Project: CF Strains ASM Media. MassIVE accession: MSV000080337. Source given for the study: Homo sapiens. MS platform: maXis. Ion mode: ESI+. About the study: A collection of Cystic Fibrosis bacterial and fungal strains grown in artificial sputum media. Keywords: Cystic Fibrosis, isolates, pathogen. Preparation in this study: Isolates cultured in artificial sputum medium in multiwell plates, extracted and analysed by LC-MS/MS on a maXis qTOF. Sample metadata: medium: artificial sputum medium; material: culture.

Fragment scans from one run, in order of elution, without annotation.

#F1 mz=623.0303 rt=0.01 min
623.036 (100%), 540.008 (82%),
455.988 (62%), 558.017 (59%),
477.989 (45%), 476.001 (39%),
331.954 (39%), 393.971 (32%),
478.975 (32%), 457.994 (30%)

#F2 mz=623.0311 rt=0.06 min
623.031 (100%), 540.003 (56%),
415.966 (29%), 393.974 (28%),
477.994 (23%), 413.977 (22%),
475.992 (21%), 541.009 (18%),
351.959 (14%), 270.912 (12%)

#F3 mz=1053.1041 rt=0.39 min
922.005 (100%), 923.016 (18%),
136.061 (17%), 132.103 (10%),
924.014 (7%), 121.068 (5%),
133.099 (5%), 137.065 (4%),
812.122 (4%), 186.071 (4%)

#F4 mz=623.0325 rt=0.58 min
540.004 (100%), 623.028 (80%),
477.987 (66%), 541.014 (40%),
475.988 (32%), 393.977 (29%),
413.973 (25%), 466.223 (21%),
558.011 (20%), 374.963 (19%)

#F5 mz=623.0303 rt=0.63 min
623.029 (100%), 540.002 (64%),
455.983 (58%), 558.013 (45%),
541.011 (41%), 477.985 (34%),
393.975 (27%), 174.043 (27%),
110.987 (26%), 291.071 (22%)

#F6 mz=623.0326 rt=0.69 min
623.032 (100%), 540.006 (99%),
558.018 (70%), 477.989 (47%),
351.958 (26%), 456.984 (25%),
455.987 (23%), 291.936 (23%),
115.089 (19%), 295.039 (19%)

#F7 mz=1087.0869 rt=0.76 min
922.010 (100%), 923.010 (26%),
166.087 (19%), 120.081 (12%),
924.010 (5%), 188.066 (4%),
462.979 (3%), 290.082 (3%),
167.090 (3%), 306.051 (2%)

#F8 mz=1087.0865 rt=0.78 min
922.009 (100%), 923.010 (45%),
166.088 (31%), 112.899 (6%),
789.654 (6%), 226.024 (5%),
924.164 (5%), 120.082 (4%),
943.984 (4%), 167.090 (4%)

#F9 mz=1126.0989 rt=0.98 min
205.098 (100%), 188.071 (85%),
206.100 (29%), 922.017 (26%),
189.073 (13%), 146.065 (11%),
923.012 (7%), 468.290 (5%),
325.076 (5%), 345.031 (5%)

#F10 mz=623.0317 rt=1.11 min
540.010 (100%), 623.029 (76%),
289.939 (42%), 558.020 (29%),
455.995 (24%), 477.991 (24%),
541.021 (23%), 393.969 (22%),
415.983 (22%), 351.964 (20%)

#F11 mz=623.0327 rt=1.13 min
623.035 (100%), 540.003 (74%),
477.988 (59%), 558.015 (47%),
247.942 (22%), 393.970 (21%),
331.957 (20%), 371.960 (20%),
415.975 (18%), 452.839 (16%)

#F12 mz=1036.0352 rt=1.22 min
943.993 (100%), 115.041 (20%),
944.997 (17%), 946.000 (10%),
117.077 (10%), 116.036 (10%),
946.085 (9%), 117.109 (8%),
944.191 (8%), 249.057 (8%)

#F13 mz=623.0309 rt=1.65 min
623.031 (100%), 540.002 (93%),
413.970 (30%), 558.021 (26%),
477.988 (24%), 541.006 (22%),
290.007 (18%), 393.969 (18%),
508.365 (17%), 373.956 (17%)

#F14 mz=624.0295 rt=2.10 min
622.030 (100%), 540.006 (15%),
125.992 (8%), 558.013 (7%),
455.995 (6%), 624.027 (5%),
393.976 (5%), 622.108 (4%),
475.990 (4%), 254.977 (4%)

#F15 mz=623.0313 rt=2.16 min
623.027 (100%), 540.004 (81%),
477.992 (66%), 558.017 (64%),
415.968 (28%), 559.031 (25%),
424.015 (23%), 227.987 (23%),
393.963 (23%), 246.919 (23%)

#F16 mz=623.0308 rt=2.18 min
540.007 (100%), 623.034 (67%),
475.997 (64%), 477.987 (40%),
558.015 (39%), 455.980 (30%),
145.036 (25%), 415.986 (24%),
413.980 (24%), 393.969 (23%)

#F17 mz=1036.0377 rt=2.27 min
943.991 (100%), 115.040 (47%),
116.044 (31%), 502.124 (14%),
116.068 (13%), 719.380 (11%),
944.066 (11%), 944.993 (11%),
946.844 (10%), 671.861 (10%)

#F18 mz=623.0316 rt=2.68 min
540.007 (100%), 623.030 (46%),
477.994 (42%), 475.995 (40%),
136.063 (33%), 558.013 (23%),
455.980 (20%), 289.939 (15%),
330.955 (15%), 190.023 (14%)

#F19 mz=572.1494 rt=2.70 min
152.057 (100%), 125.881 (16%),
153.061 (15%), 186.128 (14%),
189.088 (14%), 260.123 (14%),
149.011 (14%), 98.035 (13%),
247.073 (13%), 350.012 (13%)

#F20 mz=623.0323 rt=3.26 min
623.031 (100%), 477.990 (72%),
540.003 (51%), 475.988 (48%),
541.001 (45%), 393.971 (41%),
289.936 (39%), 413.988 (35%),
125.997 (31%), 415.968 (30%)

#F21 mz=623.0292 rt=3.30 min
558.018 (100%), 540.002 (100%),
623.031 (79%), 413.264 (49%),
323.143 (44%), 413.973 (40%),
477.983 (36%), 415.991 (33%),
555.240 (33%), 349.971 (32%)

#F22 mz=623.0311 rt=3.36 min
540.004 (100%), 623.034 (77%),
393.967 (65%), 415.971 (53%),
475.995 (44%), 558.022 (42%),
540.070 (38%), 477.989 (32%),
288.994 (28%), 282.905 (26%)

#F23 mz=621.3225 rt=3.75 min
540.004 (100%), 405.210 (58%),
143.118 (56%), 477.984 (52%),
320.123 (46%), 120.080 (45%),
415.974 (45%), 321.132 (43%),
393.971 (42%), 167.019 (37%)

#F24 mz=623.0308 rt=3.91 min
623.028 (100%), 540.008 (78%),
558.010 (50%), 477.990 (47%),
373.955 (41%), 320.127 (39%),
541.010 (37%), 192.098 (36%),
475.996 (36%), 286.154 (30%)

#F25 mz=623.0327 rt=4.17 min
623.032 (100%), 540.008 (91%),
558.017 (53%), 477.989 (53%),
455.997 (31%), 478.975 (27%),
216.126 (24%), 393.975 (21%),
313.215 (21%), 414.973 (18%)

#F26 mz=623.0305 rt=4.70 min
623.032 (100%), 331.957 (27%),
540.004 (24%), 475.995 (22%),
125.991 (17%), 353.954 (17%),
541.014 (14%), 477.992 (13%),
558.018 (13%), 204.975 (13%)

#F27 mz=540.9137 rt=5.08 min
354.946 (100%), 381.030 (98%),
379.033 (90%), 352.948 (62%),
210.069 (46%), 540.913 (34%),
538.917 (24%), 153.002 (23%),
200.955 (21%), 380.035 (19%)

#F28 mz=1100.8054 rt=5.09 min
562.895 (100%), 560.896 (79%),
540.916 (57%), 542.917 (56%),
564.891 (47%), 561.895 (23%),
538.911 (23%), 541.917 (20%),
543.910 (18%), 484.929 (17%)

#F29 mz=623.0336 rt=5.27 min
623.031 (100%), 540.007 (95%),
289.940 (54%), 477.985 (43%),
351.960 (42%), 214.006 (40%),
413.979 (38%), 475.992 (37%),
441.152 (36%), 417.959 (36%)

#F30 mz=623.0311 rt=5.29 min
540.002 (100%), 623.037 (68%),
475.993 (61%), 477.989 (58%),
206.969 (41%), 455.989 (36%),
102.973 (30%), 161.052 (29%),
558.020 (29%), 413.984 (27%)

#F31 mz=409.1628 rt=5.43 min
409.162 (100%), 289.099 (20%),
192.046 (16%), 142.090 (15%),
159.118 (15%), 346.162 (14%),
345.031 (14%), 98.984 (13%),
185.178 (13%), 243.096 (12%)

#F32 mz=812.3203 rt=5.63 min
425.135 (100%), 426.141 (25%),
409.162 (20%), 427.136 (13%),
410.161 (7%), 184.073 (5%),
428.142 (4%), 469.173 (3%),
427.959 (3%), 571.983 (3%)

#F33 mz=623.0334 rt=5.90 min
623.029 (100%), 540.004 (44%),
455.990 (34%), 558.014 (34%),
331.958 (33%), 477.000 (30%),
541.009 (29%), 477.992 (26%),
620.947 (25%), 267.943 (24%)

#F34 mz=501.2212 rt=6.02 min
409.176 (100%), 410.183 (28%),
409.221 (21%), 236.126 (18%),
208.206 (14%), 255.177 (14%),
244.816 (13%), 175.015 (12%),
185.004 (12%), 410.219 (12%)

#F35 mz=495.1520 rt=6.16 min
437.192 (100%), 438.196 (30%),
439.205 (11%), 437.964 (10%),
312.122 (9%), 191.014 (8%),
384.181 (8%), 214.168 (8%),
145.051 (8%), 215.100 (8%)

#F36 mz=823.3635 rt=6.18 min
437.194 (100%), 409.164 (12%),
438.200 (11%), 184.078 (8%),
243.294 (8%), 731.243 (8%),
159.911 (8%), 411.156 (8%),
243.092 (7%), 415.213 (7%)

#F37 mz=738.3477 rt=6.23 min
437.194 (100%), 324.137 (14%),
438.203 (14%), 644.017 (12%),
439.196 (12%), 115.037 (10%),
373.272 (9%), 606.122 (9%),
380.198 (8%), 127.088 (8%)

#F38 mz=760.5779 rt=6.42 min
184.075 (100%), 226.965 (13%),
443.179 (11%), 140.069 (10%),
185.085 (10%), 247.144 (9%),
596.849 (9%), 424.335 (9%),
135.112 (9%), 137.069 (9%)

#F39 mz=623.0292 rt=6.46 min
540.003 (100%), 623.028 (54%),
558.017 (47%), 186.962 (41%),
541.995 (25%), 454.198 (24%),
456.005 (24%), 558.110 (23%),
263.058 (22%), 415.971 (22%)

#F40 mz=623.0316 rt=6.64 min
623.033 (100%), 540.011 (48%),
558.015 (42%), 477.983 (31%),
541.013 (28%), 621.410 (26%),
283.276 (24%), 592.027 (24%),
186.899 (23%), 336.084 (23%)

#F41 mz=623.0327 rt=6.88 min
539.999 (100%), 623.031 (63%),
558.019 (43%), 455.994 (34%),
282.280 (30%), 393.976 (30%),
415.973 (22%), 300.303 (22%),
398.014 (21%), 183.984 (20%)

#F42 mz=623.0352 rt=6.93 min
623.034 (100%), 540.006 (77%),
331.956 (45%), 341.303 (45%),
333.949 (29%), 207.985 (27%),
188.029 (24%), 265.161 (24%),
240.888 (24%), 393.182 (24%)

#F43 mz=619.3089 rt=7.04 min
619.307 (100%), 475.986 (77%),
540.007 (51%), 341.315 (46%),
321.801 (29%), 415.970 (29%),
455.994 (29%), 547.580 (28%),
104.101 (27%), 558.032 (27%)

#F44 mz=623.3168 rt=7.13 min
623.316 (100%), 540.002 (50%),
283.019 (49%), 341.308 (36%),
558.011 (34%), 265.006 (27%),
443.254 (26%), 444.258 (20%),
184.073 (20%), 307.943 (18%)

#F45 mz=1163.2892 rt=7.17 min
242.284 (100%), 922.008 (23%),
922.112 (20%), 243.285 (14%),
725.568 (14%), 607.165 (13%),
1042.979 (12%), 1143.062 (12%),
926.948 (10%), 932.506 (9%)

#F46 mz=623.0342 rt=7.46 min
623.037 (100%), 540.002 (80%),
541.022 (59%), 311.943 (45%),
353.954 (37%), 483.343 (37%),
140.067 (36%), 282.287 (35%),
239.148 (34%), 453.351 (34%)

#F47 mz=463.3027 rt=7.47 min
463.301 (100%), 127.036 (18%),
185.040 (12%), 197.156 (12%),
193.243 (12%), 81.070 (11%),
140.102 (10%), 101.075 (10%),
195.149 (10%), 377.196 (10%)

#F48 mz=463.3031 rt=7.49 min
463.301 (100%), 125.001 (14%),
158.039 (14%), 215.092 (13%),
343.814 (12%), 127.034 (12%),
293.222 (12%), 377.197 (12%),
390.259 (12%), 222.940 (11%)

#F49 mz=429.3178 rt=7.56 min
429.315 (100%), 324.327 (54%),
325.326 (17%), 167.073 (14%),
241.156 (12%), 206.958 (11%),
245.102 (11%), 107.088 (11%),
112.996 (11%), 226.118 (11%)

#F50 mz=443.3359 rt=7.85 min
443.335 (100%), 102.094 (19%),
385.436 (12%), 198.969 (12%),
123.119 (12%), 125.001 (12%),
283.262 (11%), 96.088 (10%),
144.080 (10%), 309.281 (10%)

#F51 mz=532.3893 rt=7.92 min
532.390 (100%), 163.143 (19%),
263.181 (18%), 514.376 (18%),
307.257 (17%), 253.146 (16%),
381.187 (16%), 269.093 (15%),
295.234 (15%), 326.005 (13%)

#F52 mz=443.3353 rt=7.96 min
443.335 (100%), 331.921 (11%),
338.373 (10%), 95.088 (10%),
292.297 (10%), 391.281 (9%),
98.104 (9%), 399.248 (9%),
340.323 (8%), 205.194 (8%)

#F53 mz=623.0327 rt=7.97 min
623.032 (100%), 483.411 (26%),
324.933 (25%), 328.331 (23%),
141.170 (22%), 619.427 (22%),
508.370 (21%), 484.399 (20%),
485.412 (20%), 395.974 (19%)

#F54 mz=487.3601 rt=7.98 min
487.360 (100%), 183.060 (15%),
398.335 (14%), 258.176 (14%),
184.108 (13%), 154.096 (12%),
254.273 (12%), 303.107 (12%),
184.140 (11%), 437.083 (10%)

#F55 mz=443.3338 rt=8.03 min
443.333 (100%), 168.995 (12%),
341.209 (12%), 307.727 (11%),
172.071 (11%), 394.318 (11%),
271.111 (11%), 193.053 (10%),
345.238 (10%), 340.347 (10%)

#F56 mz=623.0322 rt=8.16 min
540.010 (100%), 393.968 (69%),
477.979 (68%), 481.398 (68%),
331.961 (64%), 128.835 (53%),
475.993 (51%), 623.027 (47%),
351.967 (42%), 413.970 (41%)

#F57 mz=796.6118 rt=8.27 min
184.075 (100%), 613.560 (16%),
737.543 (16%), 143.030 (14%),
794.596 (14%), 191.999 (14%),
478.185 (13%), 85.121 (13%),
656.676 (12%), 519.249 (12%)

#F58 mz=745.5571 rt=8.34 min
184.075 (100%), 604.537 (19%),
603.534 (18%), 270.316 (9%),
176.147 (9%), 185.083 (8%),
270.966 (8%), 519.275 (8%),
204.090 (8%), 119.088 (7%)

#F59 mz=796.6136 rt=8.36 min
184.073 (100%), 796.602 (22%),
739.387 (15%), 184.102 (15%),
794.393 (14%), 193.130 (14%),
436.110 (14%), 125.132 (14%),
240.071 (13%), 329.997 (13%)

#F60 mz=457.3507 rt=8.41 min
457.351 (100%), 130.065 (15%),
179.096 (14%), 183.101 (12%),
322.350 (12%), 142.944 (12%),
251.053 (12%), 172.066 (11%),
189.032 (11%), 261.131 (11%)
